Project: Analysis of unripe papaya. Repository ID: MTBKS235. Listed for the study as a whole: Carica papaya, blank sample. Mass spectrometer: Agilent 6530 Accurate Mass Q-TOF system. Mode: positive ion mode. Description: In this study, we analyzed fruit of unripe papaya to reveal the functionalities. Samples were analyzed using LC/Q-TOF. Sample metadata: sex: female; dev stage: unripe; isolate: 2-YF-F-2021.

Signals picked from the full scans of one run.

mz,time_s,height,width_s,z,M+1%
707.489,2479,1.5e3,33,-,-
449.336,2479,1.8e3,11,-,-
488.391,2480,1.4e3,6,-,-
172.096,2481,2.0e3,32,-,-
450.352,2481,1.2e3,6,-,-
444.389,2484,1.2e3,2,1,41
665.456,2485,1.3e3,11,-,-
628.367,2485,1.5e3,7,-,-
708.496,2487,1.2e3,9,-,-
239.127,2487,3.6e3,17,1,26
130.049,2487,1.7e3,20,-,-
279.155,2487,1.5e3,3,-,-
172.094,2488,2.0e3,2,-,-
279.157,2488,1.4e3,16,-,-
449.339,2490,1.4e3,7,-,-
175.106,2490,1.2e3,6,-,-
193.141,2492,1.2e3,6,-,-
270.168,2493,1.3e3,17,-,-
279.154,2494,1.4e3,2,-,-
115.085,2496,1.3e3,8,-,-
722.508,2497,1.4e3,5,-,-
261.108,2499,3.5e3,8,-,-
722.501,2501,1.2e3,11,-,-
228.192,2503,1.4e3,4,-,-
112.086,2504,1.9e3,87,-,-
449.343,2504,1.5e3,10,-,-
118.086,2505,2.9e3,43,-,-
238.177,2508,1.3e3,3,-,-
419.314,2512,2.2e3,15,-,-
475.349,2513,3.2e3,32,1,37
338.342,2514,1.4e3,2,-,-
141.112,2514,3.1e3,17,-,-
230.245,2514,1.4e3,17,-,-
270.167,2516,1.3e3,12,-,-
694.499,2516,1.2e3,7,-,-
663.453,2517,1.6e3,8,1,61
230.249,2517,1.3e3,2,-,-
228.194,2519,1.5e3,7,-,-
338.339,2520,1.7e3,18,-,-
130.157,2521,1.4e3,4,-,-
